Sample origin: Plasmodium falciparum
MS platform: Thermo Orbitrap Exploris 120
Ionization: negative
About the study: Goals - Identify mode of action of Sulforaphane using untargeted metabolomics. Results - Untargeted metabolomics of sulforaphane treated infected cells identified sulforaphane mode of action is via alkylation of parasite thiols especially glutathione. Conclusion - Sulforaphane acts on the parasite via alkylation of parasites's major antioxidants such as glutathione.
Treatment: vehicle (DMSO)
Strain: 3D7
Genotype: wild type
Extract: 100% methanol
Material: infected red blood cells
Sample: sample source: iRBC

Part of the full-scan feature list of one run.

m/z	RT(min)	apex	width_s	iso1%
166.054	1.02	1.0e6	22	-
91.022	1.05	1.4e6	30	3
166.054	1.08	1.0e6	4	-
166.054	1.83	1.2e6	72	-
91.022	1.92	1.3e6	36	-
91.022	2.10	1.4e6	9	-
771.518	2.32	4.3e6	12	46
769.503	2.32	2.7e6	11	49
795.519	2.32	1.4e6	12	49
91.022	2.32	1.3e6	14	-
743.488	2.32	1.0e6	13	45
767.487	2.32	1.0e6	11	43
747.518	2.33	5.4e6	19	44
773.534	2.33	5.1e6	16	45
745.503	2.33	3.3e6	12	46
91.022	2.41	1.1e6	5	-
786.529	2.42	1.0e6	25	-
810.529	2.45	1.2e6	23	47
788.545	2.48	1.1e6	27	57
112.986	2.65	9.2e5	44	-
256.236	2.70	3.1e6	38	-
284.268	2.70	2.9e6	36	-
279.233	2.70	2.7e6	33	-
716.524	2.70	1.3e6	59	-
818.556	2.74	3.5e6	58	-
842.556	2.74	1.4e6	50	58
311.169	2.74	1.0e6	28	-
293.176	2.76	2.0e7	24	18
255.233	2.76	1.8e7	39	-
283.264	2.76	1.4e7	39	-
281.249	2.76	1.3e7	35	19
792.540	2.76	1.8e6	59	47
236.105	2.76	1.3e6	24	15
844.572	2.76	1.2e6	59	-
221.155	2.76	8.3e5	25	-
816.540	2.79	9.1e5	49	-
253.217	2.80	1.6e6	27	-
269.249	2.82	1.2e6	34	-
819.559	2.83	1.7e6	55	-
229.181	2.85	1.9e6	21	-
488.309	2.86	2.2e6	54	-
846.587	2.86	1.2e6	56	56
199.170	2.94	1.5e6	25	-
487.306	2.98	9.5e6	54	-
489.303	2.98	2.9e6	54	-
713.474	2.98	9.5e5	46	41
820.571	3.03	8.0e6	57	50
763.561	3.03	1.1e6	52	-
157.123	3.12	4.5e6	18	9
143.108	3.24	1.9e6	15	8
242.176	3.30	1.1e6	9	15
129.092	3.39	1.1e6	7	6
513.329	3.44	5.7e6	7	-
451.329	3.45	1.8e7	7	25
514.324	3.45	6.4e6	59	26
237.124	3.45	1.7e6	6	12
313.119	3.45	1.5e6	8	19
407.280	3.45	1.1e6	5	29
178.051	3.45	9.5e5	5	-
634.321	3.47	5.4e6	4	30
597.387	3.47	3.9e6	5	30
115.076	3.47	3.1e6	4	-
639.344	3.47	2.0e6	9	33
298.190	3.47	1.1e6	4	34
498.257	3.47	9.4e5	5	19
528.268	3.48	6.3e6	5	23
474.236	3.48	2.3e6	4	25
185.106	3.50	1.1e6	6	17
371.219	3.51	3.3e7	10	19
225.161	3.54	9.7e6	16	14
94.981	3.70	1.1e6	16	-
187.007	3.73	1.6e6	29	-
94.981	3.88	1.2e6	38	-
166.054	4.00	1.3e6	44	-
75.009	4.19	2.3e6	6	-
166.054	4.28	1.2e6	6	-
75.009	4.36	5.3e6	4	-
91.022	4.37	1.4e6	147	-
353.049	4.40	8.6e5	56	-
75.009	4.45	6.9e6	5	-
75.009	4.50	7.9e6	3	-
94.981	4.51	1.1e6	10	-
75.009	4.53	8.4e6	5	-
166.054	4.56	1.3e6	16	-
75.009	4.59	1.0e7	6	-
94.981	4.62	1.1e6	6	-
75.009	4.68	1.2e7	7	-
75.009	4.73	1.3e7	3	-
166.054	4.73	1.4e6	41	-
75.009	4.76	1.4e7	4	-
94.981	4.77	1.0e6	8	-
75.009	4.82	1.5e7	4	-
227.202	4.85	1.4e6	8	-
75.009	4.87	1.7e7	4	-
75.009	4.88	1.7e7	4	-
227.202	4.96	1.5e6	6	-
75.009	4.99	1.9e7	5	-
91.022	5.00	1.3e6	9	-
227.202	5.02	1.6e6	4	-
94.981	5.05	1.0e6	23	-
